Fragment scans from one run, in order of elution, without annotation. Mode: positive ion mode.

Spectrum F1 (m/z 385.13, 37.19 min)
77.039	2
78.043	1
95.050	4
96.053	2
105.034	100
106.037	73
106.066	3
107.038	8
107.041	12
107.069	2
108.041	1
134.060	35
135.064	30
136.068	6
234.075	1
235.078	1
249.066	23
250.070	62
251.072	69
252.075	10
339.133	1
340.135	6
341.118	1
366.114	16
367.117	4
385.128	12

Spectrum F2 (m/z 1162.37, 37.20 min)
95.050	2
105.034	25
106.037	2
134.060	6
249.066	25
250.069	5
338.128	3
364.108	4
365.111	1
382.117	100
383.122	30
384.125	2

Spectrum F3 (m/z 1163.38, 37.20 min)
95.050	3
105.034	32
106.037	5
134.060	7
135.064	1
249.066	29
250.070	11
251.073	1
338.128	3
339.132	2
364.108	4
365.111	2
382.118	100
383.122	64
384.125	12

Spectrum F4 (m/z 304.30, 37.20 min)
58.066	5
69.071	1
91.055	24
92.058	1
111.117	1
212.238	25
213.241	1
304.300	100

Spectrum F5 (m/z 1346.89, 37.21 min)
95.050	4
105.034	33
106.037	4
106.066	1
134.060	8
135.064	1
249.066	32
250.070	11
251.072	2
338.128	3
339.131	2
364.107	5
365.111	2
368.140	2
382.118	100
383.121	53
384.125	19
385.127	4
404.103	9
405.105	2
422.098	3
667.158	1
767.189	6
768.191	4
769.191	2
785.200	8
786.202	6
787.200	3

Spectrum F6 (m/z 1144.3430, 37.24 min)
95.050	3
105.034	36
106.037	1
106.066	1
134.060	10
249.066	36
250.069	2
338.128	4
364.108	5
382.117	100
383.122	10

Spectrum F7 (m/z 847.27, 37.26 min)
105.034	8
134.060	1
210.076	100
211.080	4
225.066	33
226.069	1
242.102	8
249.066	4
382.119	13
383.122	4

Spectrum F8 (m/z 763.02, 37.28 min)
77.039	1
95.050	2
105.034	65
106.037	1
106.066	1
134.060	18
233.071	2
249.066	59
250.070	2
338.128	6
364.108	7
382.119	100
383.122	6

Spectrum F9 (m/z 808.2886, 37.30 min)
105.034	23
134.060	4
249.066	20
250.069	1
338.128	2
364.108	3
382.118	100
383.122	10

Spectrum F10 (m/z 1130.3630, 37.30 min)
95.050	2
105.034	23
120.081	7
134.060	5
249.066	35
250.069	2
277.085	2
338.128	3
364.108	4
368.138	100
369.143	10
382.118	70
383.122	7

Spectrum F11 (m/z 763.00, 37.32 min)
77.039	1
95.050	2
105.034	66
106.066	1
134.060	17
233.071	1
249.066	57
250.070	2
338.129	6
364.108	8
382.119	100
383.122	5

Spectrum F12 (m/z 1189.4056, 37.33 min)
95.050	1
105.034	14
134.060	3
249.066	15
338.128	2
364.108	2
382.117	100
383.122	12

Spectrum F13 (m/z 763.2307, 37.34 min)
77.039	1
95.050	1
105.034	56
106.037	2
134.060	14
233.071	1
249.066	52
250.070	3
338.128	4
364.108	6
382.119	100
383.122	11
464.121	1
763.230	2

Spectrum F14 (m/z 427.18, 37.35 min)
95.050	1
100.076	2
105.034	68
106.037	4
134.060	17
233.071	2
235.075	2
249.066	64
250.070	5
296.295	1
338.128	6
339.112	1
364.108	8
382.119	100
383.122	14

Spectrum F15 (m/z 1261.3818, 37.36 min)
95.050	3
105.034	33
106.037	1
106.066	1
134.060	9
233.071	1
249.066	37
250.070	2
338.128	4
364.108	6
382.117	100
383.122	12

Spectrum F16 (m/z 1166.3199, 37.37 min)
95.050	1
105.034	30
106.037	10
134.060	6
249.066	22
250.070	15
251.072	4
338.128	1
339.131	1
364.107	4
365.112	1
368.139	4
375.185	1
382.119	65
383.122	58
383.434	1
384.125	38
385.127	14
386.131	2
404.101	100
405.104	13
422.112	6
438.076	1
442.072	1
597.612	1
787.189	1
1133.617	1

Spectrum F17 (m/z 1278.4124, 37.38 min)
105.034	7
134.060	2
145.101	2
155.086	9
158.073	3
173.096	96
174.099	5
191.107	100
192.110	6
249.066	8
309.060	1
317.117	1
329.117	3
335.127	1
345.112	3
349.143	1
363.122	3
364.107	1
377.138	5
382.118	36
383.122	4
405.134	2
423.144	2
427.103	3
481.150	12
482.154	2
499.161	3

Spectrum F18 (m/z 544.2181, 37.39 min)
105.034	3
109.102	3
123.081	4
125.096	4
127.112	5
137.166	3
155.107	3
161.082	3
163.184	3
173.096	100
174.100	4
175.112	3
191.107	100
192.110	12
217.159	3
221.154	11
249.065	3
324.161	3
382.118	5
424.090	3
427.071	3
512.690	3

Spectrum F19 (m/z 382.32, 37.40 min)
77.039	2
95.050	2
105.034	100
106.037	6
106.066	2
134.060	39
135.064	2
233.071	2
249.066	83
250.070	12
338.129	4
364.108	10
365.112	2

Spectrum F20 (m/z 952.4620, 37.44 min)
72.082	8
95.050	1
105.034	31
129.103	1
134.060	7
173.097	1
191.107	2
233.072	1
241.159	3
249.066	34
270.186	10
288.196	1
327.206	1
338.128	4
355.201	7
364.108	5
368.139	1
369.253	3
382.119	100
383.122	9
454.272	1

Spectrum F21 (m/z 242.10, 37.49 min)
69.071	2
81.071	2
95.086	4
97.065	2
107.086	2
109.102	3
113.060	3
121.101	3
123.081	2
133.101	1
146.060	1
158.060	2
161.133	2
163.148	2
168.081	2
177.164	1
182.097	6
184.112	9
195.053	2
196.112	14
200.107	2
202.123	1
210.076	100
211.080	7
223.170	3
224.108	3
225.066	1
225.095	12

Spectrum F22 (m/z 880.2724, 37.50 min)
95.050	2
105.034	57
106.037	1
106.066	1
134.060	14
173.096	8
191.107	10
233.071	1
249.066	51
250.070	4
338.128	5
339.113	1
364.108	8
382.119	100
383.122	11

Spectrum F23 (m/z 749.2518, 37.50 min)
105.034	28
120.081	8
134.060	6
249.066	36
250.069	3
277.085	2
338.129	2
364.108	3
368.139	100
369.143	12
382.119	44
383.122	5

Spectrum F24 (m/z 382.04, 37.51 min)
77.039	2
95.050	2
105.034	100
106.037	3
106.066	2
134.060	39
135.064	1
233.071	2
249.066	85
250.070	6
338.129	5
364.108	11
365.111	1

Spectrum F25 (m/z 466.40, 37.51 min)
116.071	2
155.118	4
172.144	2
187.144	1
210.076	100
211.080	9
225.066	49
226.070	7
242.102	2
320.295	25
321.298	4
334.310	2
434.375	4
449.373	1
466.401	16

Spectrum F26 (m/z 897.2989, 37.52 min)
105.034	4
145.101	1
155.086	3
173.096	70
174.100	3
191.107	100
192.110	4
205.050	1
249.066	4
329.117	2
335.128	1
345.112	2
349.143	1
363.122	2
377.139	3
382.119	13
383.122	1
405.134	1
427.103	2
481.150	4

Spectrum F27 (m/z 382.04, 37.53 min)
77.039	2
95.050	2
105.034	100
106.037	2
106.066	2
134.060	39
233.071	2
249.066	87
250.070	4
338.129	4
339.113	1
364.108	12
365.111	1

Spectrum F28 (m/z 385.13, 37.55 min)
77.039	3
78.043	1
95.050	4
96.053	2
105.034	100
106.037	76
106.066	3
107.038	8
107.041	12
107.069	2
108.041	1
120.045	2
134.060	35
135.064	29
136.067	6
225.160	1
234.075	2
249.066	31
250.070	65
251.073	66
252.075	9
278.093	1
323.120	1
340.135	6
341.121	1
366.114	17
367.120	3
385.128	13

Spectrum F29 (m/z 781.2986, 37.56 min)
95.050	2
105.034	65
106.037	4
130.065	3
134.060	15
191.107	3
198.128	14
233.071	1
249.066	57
250.070	6
338.128	5
339.131	1
344.124	1
364.108	8
365.111	2
368.139	7
382.119	100
383.122	22
384.125	3

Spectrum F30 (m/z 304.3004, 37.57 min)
58.066	4
63.020	1
69.071	4
81.071	1
83.086	1
91.055	22
92.058	1
95.086	1
97.065	1
99.045	1
107.086	1
111.081	1
111.117	6
113.060	1
123.081	1
212.238	23
213.241	1
264.077	1
304.301	100

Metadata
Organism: Aspergillus terreus
Acquired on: Q Exactive
Study: FAC-MS A terreus
